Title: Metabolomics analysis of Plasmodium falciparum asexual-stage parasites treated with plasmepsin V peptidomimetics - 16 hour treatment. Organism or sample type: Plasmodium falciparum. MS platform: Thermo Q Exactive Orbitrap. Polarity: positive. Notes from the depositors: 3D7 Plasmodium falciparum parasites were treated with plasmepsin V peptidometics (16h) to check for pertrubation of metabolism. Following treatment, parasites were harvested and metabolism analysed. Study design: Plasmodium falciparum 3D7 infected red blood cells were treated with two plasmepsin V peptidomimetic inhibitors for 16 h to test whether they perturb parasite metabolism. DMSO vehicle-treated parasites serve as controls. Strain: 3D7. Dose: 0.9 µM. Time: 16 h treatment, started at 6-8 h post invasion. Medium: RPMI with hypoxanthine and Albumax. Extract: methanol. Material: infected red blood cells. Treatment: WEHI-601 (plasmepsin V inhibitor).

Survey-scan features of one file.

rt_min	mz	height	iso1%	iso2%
10.81	118.101	1.2e5	-	-
10.81	417.420	8.7e4	-	-
10.81	87.100	7.5e4	-	-
10.81	132.120	7.3e4	-	-
10.81	449.994	7.1e4	-	-
10.81	690.948	7.0e4	-	-
10.81	648.959	5.5e4	-	-
10.81	572.419	5.4e4	-	-
10.81	787.666	4.8e4	-	-
10.83	343.189	1.0e5	-	-
10.83	132.085	9.0e4	-	-
10.83	656.168	8.4e4	-	-
10.83	340.192	8.0e4	-	-
10.83	260.124	7.7e4	-	-
10.83	622.529	7.4e4	-	-
10.83	595.977	7.3e4	-	-
10.83	835.357	6.6e4	-	-
10.83	816.701	6.5e4	-	-
10.83	274.936	6.5e4	-	-
10.83	625.403	6.4e4	-	-
10.83	226.180	5.0e4	-	-
10.83	344.030	5.0e4	-	-
10.83	276.155	4.7e4	-	-
10.83	340.315	3.6e4	-	-
10.85	212.087	1.9e5	-	-
10.85	697.538	1.2e5	-	-
10.85	100.112	1.1e5	-	-
10.85	740.385	8.5e4	-	-
10.85	261.144	8.2e4	-	-
10.85	176.066	7.2e4	-	-
10.85	151.096	6.8e4	-	-
10.85	437.417	6.7e4	-	-
10.85	440.975	5.9e4	-	-
10.85	782.373	5.1e4	-	-
10.85	679.449	3.4e4	-	-
10.86	384.187	1.1e5	-	-
10.86	227.114	8.5e4	-	-
10.86	322.022	5.2e4	-	-
10.86	763.939	4.0e4	-	-
10.86	908.347	3.6e4	-	-
10.88	751.374	7.6e4	-	-
10.88	667.393	5.9e4	-	-
10.88	132.112	5.8e4	-	-
10.88	793.365	5.8e4	-	-
10.88	462.850	3.2e4	-	-
10.90	214.082	1.3e5	-	-
10.90	212.079	1.0e5	-	-
10.90	654.828	1.0e5	-	-
10.90	340.225	8.5e4	-	-
10.90	866.357	6.4e4	-	-
10.90	636.393	4.4e4	-	-
10.90	318.165	4.2e4	-	-
10.91	212.177	4.8e4	-	-
10.93	173.042	1.2e5	-	-
10.93	738.809	7.7e4	-	-
10.94	884.792	1.3e5	-	-
10.94	184.072	8.0e4	-	-
10.94	159.149	4.2e4	-	-
10.94	145.097	3.2e4	-	-
10.96	446.845	2.5e5	-	-
10.96	674.837	1.1e5	-	-
10.96	822.791	6.7e4	-	-
10.96	227.199	5.4e4	-	-
10.96	289.158	4.8e4	-	-
10.98	621.855	1.1e5	-	-
10.98	789.819	7.3e4	-	-
10.98	643.837	7.2e4	-	-
10.99	424.864	1.1e5	-	-
10.99	968.773	9.3e4	-	-
10.99	592.797	7.2e4	-	-
10.99	486.836	7.1e4	-	-
10.99	612.836	5.7e4	-	-
10.99	342.264	5.2e4	-	-
10.99	684.480	4.7e4	-	-
10.99	633.848	4.1e4	-	-
10.99	528.854	3.6e4	-	-
11.01	570.847	1.2e5	-	-
11.01	413.859	1.1e5	-	-
11.01	926.784	7.3e4	-	-
11.01	160.097	5.3e4	-	-
11.01	167.107	4.3e4	-	-
11.01	247.092	4.1e4	-	-
11.01	895.780	4.1e4	-	-
11.01	581.837	3.9e4	-	-
11.01	979.763	3.7e4	-	-
11.02	716.829	1.9e5	-	-
11.02	800.810	1.6e5	-	-
11.02	663.847	9.5e4	-	-
11.02	946.791	6.3e4	-	-
11.02	495.883	6.1e4	-	-
11.02	184.064	5.0e4	-	-
11.02	990.754	3.3e4	-	-
11.04	464.882	1.8e5	-	-
11.04	610.864	1.5e5	-	-
11.04	212.061	1.3e5	-	-
11.04	373.233	1.1e5	-	-
11.04	831.810	8.6e4	-	-
11.04	601.846	7.5e4	-	-
11.04	537.874	7.5e4	-	-
11.04	685.827	6.7e4	-	-
11.04	506.873	6.6e4	-	-
11.04	1010.762	5.3e4	-	-
11.04	227.138	5.1e4	-	-
11.04	999.776	4.4e4	-	-
11.04	163.075	4.2e4	-	-
11.04	422.890	4.0e4	-	-
11.04	760.582	3.3e4	-	-
11.06	632.847	2.2e5	-	-
11.06	552.810	1.1e5	-	-
11.06	209.165	1.1e5	-	-
11.06	579.864	9.5e4	-	-
11.06	705.836	9.5e4	-	-
11.06	842.800	9.0e4	-	-
11.06	873.800	7.0e4	-	-
11.06	862.809	6.2e4	-	-
11.06	173.081	5.5e4	-	-
11.06	236.180	5.2e4	-	-
11.06	221.092	5.0e4	-	-
11.06	497.337	4.6e4	-	-
11.06	340.315	4.2e4	-	-
11.06	130.086	3.9e4	-	-
11.07	100.112	9.0e4	-	-
11.07	1052.757	7.6e4	-	-
11.07	393.864	7.3e4	-	-
11.07	957.782	6.4e4	-	-
11.07	769.809	6.2e4	-	-
11.07	906.775	5.1e4	-	-
11.07	1136.738	4.6e4	-	-
11.07	165.054	3.3e4	-	-
11.09	245.186	9.5e4	-	-
11.09	727.819	8.2e4	-	-
11.09	174.112	7.4e4	-	-
11.09	915.792	4.8e4	-	-
11.09	102.128	3.5e4	-	-
11.10	1030.774	6.7e4	-	-
11.10	185.042	4.0e4	-	-
11.10	310.243	3.3e4	-	-
11.10	802.344	3.3e4	-	-
11.12	383.217	7.7e4	-	-
11.12	462.350	7.0e4	-	-
11.12	339.978	4.7e4	-	-
11.12	157.060	3.8e4	-	-
11.15	104.053	2.4e5	-	-
11.15	172.040	2.3e5	-	-
11.15	212.128	9.7e4	-	-
11.15	413.790	7.9e4	-	-
11.15	665.382	6.1e4	-	-
11.15	284.222	5.9e4	-	-
11.15	212.176	4.9e4	-	-
11.17	162.112	2.1e5	-	-
11.17	234.014	7.1e4	-	-
11.17	302.564	6.0e4	-	-
11.17	676.809	5.7e4	-	-
11.17	194.022	5.6e4	-	-
11.17	765.225	4.6e4	-	-
11.17	526.373	3.8e4	-	-
11.20	138.055	1.3e5	-	-
11.20	100.112	9.7e4	-	-
11.20	150.082	6.7e4	-	-
11.20	405.950	4.8e4	-	-
11.20	299.986	4.7e4	-	-
11.20	231.134	4.0e4	-	-
11.20	142.086	3.5e4	-	-
11.20	707.372	3.4e4	-	-
11.20	272.233	3.3e4	-	-
11.22	212.017	3.8e4	-	-
11.23	250.118	1.0e5	-	-
11.23	195.065	5.4e4	-	-
11.23	144.081	5.0e4	-	-
11.25	362.240	5.0e4	-	-
11.25	718.366	4.2e4	-	-
11.25	231.123	3.6e4	-	-
11.28	227.079	2.7e5	12	-
11.28	186.112	1.6e5	-	-
11.28	230.247	1.4e5	-	-
11.28	508.846	7.2e4	-	-
11.28	130.966	5.5e4	-	-
11.28	150.027	4.5e4	-	-
11.28	243.052	3.7e4	-	-
11.28	196.133	3.4e4	-	-
11.28	462.850	3.3e4	-	-
11.28	235.100	3.3e4	-	-
11.30	486.868	1.2e5	-	-
11.30	747.829	9.1e4	-	-
11.30	235.117	8.8e4	-	-
11.30	256.079	7.8e4	-	-
11.30	133.072	6.8e4	-	-
11.30	249.061	6.6e4	-	-
11.30	199.169	5.5e4	-	-
11.30	175.071	3.7e4	-	-
11.30	289.053	3.7e4	-	-
11.30	196.105	3.7e4	-	-
11.30	312.217	3.4e4	-	-
11.31	758.819	9.5e4	-	-
11.31	155.054	4.7e4	-	-
11.33	234.096	3.0e5	-	-
11.33	300.204	8.8e4	-	-
11.33	590.855	8.7e4	-	-
11.33	442.901	7.2e4	-	-
11.33	1136.741	3.7e4	-	-
